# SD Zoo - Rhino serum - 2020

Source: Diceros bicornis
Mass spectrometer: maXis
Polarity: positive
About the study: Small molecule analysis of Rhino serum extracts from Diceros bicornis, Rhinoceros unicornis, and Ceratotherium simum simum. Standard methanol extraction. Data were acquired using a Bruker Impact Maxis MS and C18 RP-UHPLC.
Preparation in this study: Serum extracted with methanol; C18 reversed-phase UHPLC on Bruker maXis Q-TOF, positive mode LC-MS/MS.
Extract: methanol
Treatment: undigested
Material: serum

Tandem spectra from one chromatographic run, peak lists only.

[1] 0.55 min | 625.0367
strong (>30%): 622.0287
medium (5-30%): 540.0060 623.0320
weak (<5%): 393.9706 455.9870 475.9946 477.9895 558.0182

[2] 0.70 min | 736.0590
strong (>30%): 644.0083
medium (5-30%): 115.0362 131.0013 622.0322 645.0038
weak (<5%): 149.0122

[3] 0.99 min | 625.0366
strong (>30%): 622.0290
medium (5-30%): 540.0068 623.0319
weak (<5%): 393.9719 455.9883 475.9937 477.9898 558.0173

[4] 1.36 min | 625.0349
strong (>30%): 622.0294
medium (5-30%): 540.0071 623.0326
weak (<5%): 393.9723 455.9897 475.9959 477.9903 558.0174

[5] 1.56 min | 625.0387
strong (>30%): 622.0291
medium (5-30%): 540.0063 623.0319
weak (<5%): 393.9716 455.9878 475.9946 477.9895 558.0172

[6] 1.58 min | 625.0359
strong (>30%): 622.0286
medium (5-30%): 540.0062 623.0319
weak (<5%): 393.9717 455.9871 475.9935 477.9886 558.0179

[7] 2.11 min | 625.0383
strong (>30%): 622.0282
medium (5-30%): 540.0062 623.0311
weak (<5%): 393.9702 455.9888 475.9942 477.9903 558.0165

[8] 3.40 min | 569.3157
strong (>30%): 569.3136
medium (5-30%): 569.2158

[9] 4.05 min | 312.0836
strong (>30%): 108.0452 156.0121 156.0780
medium (5-30%): 92.0509 131.0012 154.0613 157.0116 157.0461 157.0798 173.0599 218.0231 245.1017
weak (<5%): 109.0508 110.0601 113.0588 123.0842 141.0558 149.0135 155.0685 230.0774 299.1208 312.0807

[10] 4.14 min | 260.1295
strong (>30%): 131.0018 149.0126
medium (5-30%): 98.9766 100.9929 112.9922 121.0300 150.0162 166.9787 167.0251 168.9754
weak (<5%): 184.9900

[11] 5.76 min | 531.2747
strong (>30%): 119.0860
medium (5-30%): 120.0894 133.0652 135.0808 263.1284
weak (<5%): 91.0556 437.1930

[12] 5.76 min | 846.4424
strong (>30%): 437.1938
medium (5-30%): 119.0860 135.0809 281.1391 415.2117 416.2151 438.1974
weak (<5%): 120.0890 300.1120

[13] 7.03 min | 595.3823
strong (>30%): 595.3836
medium (5-30%): 123.0414

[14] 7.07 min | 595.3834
strong (>30%): 595.3797
medium (5-30%): 171.1019 179.1087 209.0761 237.1082 295.1243 295.1465 593.3171

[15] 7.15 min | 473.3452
strong (>30%): 473.3458
medium (5-30%): 123.0799 209.0808
weak (<5%): 165.0553 181.0825 197.0787

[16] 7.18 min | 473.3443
strong (>30%): 473.3458
medium (5-30%): 123.0415 137.0593 283.1128 307.1111

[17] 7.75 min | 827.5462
strong (>30%): 827.5526
medium (5-30%): 123.0419 197.0833 223.0923

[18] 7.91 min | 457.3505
strong (>30%): 457.3503
medium (5-30%): 137.0566 181.0853 209.0773
weak (<5%): 123.0422 193.0845 221.1173 237.1124 331.2049 343.2251

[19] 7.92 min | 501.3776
strong (>30%): 501.3731
medium (5-30%): 123.0414 135.0835 181.0822 193.0829 197.0806 211.0936 237.1098 251.1212 255.1200 499.3742

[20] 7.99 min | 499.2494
strong (>30%): 123.0415 137.0579 183.0643 197.0770 237.1138 295.1529
medium (5-30%): 181.0844 235.1249 255.1164 271.0995 309.1699 497.2562 497.3596

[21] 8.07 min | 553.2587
strong (>30%): 553.2577
medium (5-30%): 99.0445 123.0409 419.1871 550.6333 551.6359
weak (<5%): 137.0597 167.1072 177.0853 195.0976 235.0933 235.1321 253.1036 295.1573 311.1512 323.1524 551.2668 551.3582

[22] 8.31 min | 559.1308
strong (>30%): 559.1311
medium (5-30%): 123.0443 179.1045 181.0864 237.1092 239.1248 271.1236 287.0086 293.1721 295.1493 329.1615 557.4166
weak (<5%): 167.0643 196.0733 197.0759 209.0841 225.0445 297.1324 301.0608 301.2115 311.1427 556.8507

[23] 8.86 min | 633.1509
strong (>30%): 633.1526
medium (5-30%): 123.0428 137.0585 179.0678 181.0845 195.0986 197.0809 242.8477 251.1267 353.1951 355.0755 357.0673 631.3286
weak (<5%): 95.0873 125.0195 132.9888 196.1002 221.0804 225.0416 279.1606 371.1747

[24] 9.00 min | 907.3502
strong (>30%): 907.3495
weak (<5%): 195.0995 211.0994 269.1304 515.1973 886.3665 887.3804

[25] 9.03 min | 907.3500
strong (>30%): 907.3508
weak (<5%): 123.0454 137.0577 197.0782 515.2006 886.3533 887.3698

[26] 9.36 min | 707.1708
strong (>30%): 707.1692
medium (5-30%): 123.0425 195.0993 237.1120 329.1561 357.0707
weak (<5%): 137.0578 184.8887 209.0767 223.0644 251.1227 255.1172 267.1194 286.0117 299.0583 300.0611 307.1122 309.1583 321.1289 341.1593 347.1480 351.1724 355.0748 358.0719 365.1890 367.2100 381.1587 477.2307

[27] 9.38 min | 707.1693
strong (>30%): 707.1677
medium (5-30%): 357.0710
weak (<5%): 123.0438 137.0565 137.0990 195.1021 197.0813 223.0649 225.0558 226.0636 237.1110 251.1262 255.1210 269.1366 287.0038 299.0615 300.0635 301.0555 309.1669 355.0665 356.0738 359.0253 360.0269 361.0294 369.1849 371.1047 385.1804 705.3672

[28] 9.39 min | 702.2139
strong (>30%): 223.0621 285.0119 299.0613 355.0712 356.0704 359.0334 371.0998
medium (5-30%): 73.0476 123.0415 195.1003 197.0783 223.0954 225.0439 237.1138 239.0879 266.9981 281.0547 295.1499 297.0833 300.0614 301.0586 311.1422 341.0204 357.0672 358.0667 360.0326 361.0247 429.0906

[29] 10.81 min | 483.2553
strong (>30%): 123.0421 181.0842 195.0996 209.0805 223.0936 235.1321 237.1106 295.1493 481.2474 483.2562
medium (5-30%): 139.0722 177.0899 179.0677 179.1071 193.0838 197.0802 238.1133 251.1286 253.0996 253.1413 255.1202 267.1158 279.1558 293.1354 296.1557 309.1657 351.1792 353.1951

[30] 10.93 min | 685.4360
strong (>30%): 685.4361
weak (<5%): 123.0406 137.0579 181.0855 183.0632 193.0846 195.0986 197.0778 209.0786 216.9203 223.0919 226.9545 237.1124 253.1033 255.1180 267.1243 293.1382 295.1489 309.1683 311.1467 323.1507 325.1600 329.1587 367.1725 369.1874 395.2041 683.3433 683.4269

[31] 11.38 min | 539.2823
strong (>30%): 282.2810
medium (5-30%): 123.0410 137.0585 163.0718 179.0690 179.1072 181.0819 195.0985 197.0803 209.0784 221.1166 223.0947 235.1313 237.1109 251.1257 255.1205 279.1219 281.2954 283.2828 293.1695 295.1526 299.3056 309.1710 351.1784 365.1969 537.2598 537.3061 539.2811

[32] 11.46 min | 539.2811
strong (>30%): 123.0422 237.1114 282.2794 295.1522
medium (5-30%): 177.0897 179.0671 181.0844 193.0831 195.1002 197.0794 209.0774 221.1112 235.1314 239.1248 251.1257 267.1172 277.1429 281.2978 283.2827 293.1383 299.3055 307.1501 335.1843 351.1728 353.1908 537.2578 537.3376 539.2809

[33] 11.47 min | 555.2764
strong (>30%): 123.0423 137.0571 179.0675 181.0839 193.0825 195.1003 197.0794 209.0799 235.1301 237.1082 251.1270 295.1526 311.1473 325.1621 552.6432 553.3012
medium (5-30%): 121.0629 177.0903 179.1025 239.0872 253.1421 267.1184 281.1367 293.1747 295.1179 351.1776 365.1906 555.2765

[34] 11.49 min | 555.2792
strong (>30%): 123.0420 158.9639 179.1054 181.0836 193.0879 195.0999 209.0803 235.1356 237.1091 239.1260 251.1275 253.1397 255.1216 295.1526 311.1454 351.1743 552.6318 553.2885 555.2831
medium (5-30%): 137.0575 163.0748 177.0925 197.0781 223.0944 226.9511 267.1217 293.1371 295.1137

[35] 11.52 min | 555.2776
strong (>30%): 123.0421 137.0575 179.0660 181.0836 193.0838 195.1001 197.0813 209.0798 237.1102 251.1256 295.1528 311.1449 553.2756 555.2848
medium (5-30%): 90.9790 177.0904 179.1048 223.0948 235.0952 235.1314 253.1400 255.1205 269.1367 293.1359 295.1179 307.1506 551.6355 552.6379

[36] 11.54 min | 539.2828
strong (>30%): 123.0424 181.0853 237.1094 251.1237 282.2808 295.1496 537.2649
medium (5-30%): 132.9868 137.0591 177.0887 179.0679 193.0827 195.0991 197.0779 209.0766 221.1198 223.0939 253.1447 281.2923 283.2822 291.1564 293.1372 299.3102 309.1674 311.1829 337.1664 409.2258 537.3143

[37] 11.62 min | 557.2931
strong (>30%): 123.0438 132.9879 137.0579 158.9629 181.0840 193.0848 195.0994 197.0791 226.9505 235.1329 237.1086 251.1259 295.1517 311.1453 555.2823 555.3089 557.2946
medium (5-30%): 90.9787 121.0627 151.0727 179.0677 216.9254 223.0940 253.1058 253.1354 255.1205 313.1634 329.1554

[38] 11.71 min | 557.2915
strong (>30%): 123.0437 137.0578 158.9653 179.0672 181.0843 195.0994 197.0791 237.1109 251.1264 255.1228 295.1505 311.1469 555.2947
medium (5-30%): 193.0848 209.0780 211.0933 216.9237 223.0943 235.1309 253.1055 267.1249 293.1348 296.1552 307.1564 309.1311 309.1730 351.1773 365.1905

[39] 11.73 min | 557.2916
strong (>30%): 90.9788 123.0422 158.9636 179.0676 181.0836 193.0851 195.1012 197.0774 209.0786 211.0965 223.0950 226.9525 235.1320 237.1099 239.1309 251.1257 255.1176 295.1532 311.1460 351.1805 353.1900 555.2790 557.2994
medium (5-30%): 163.0743 177.0894 231.0596 267.1212 296.1572
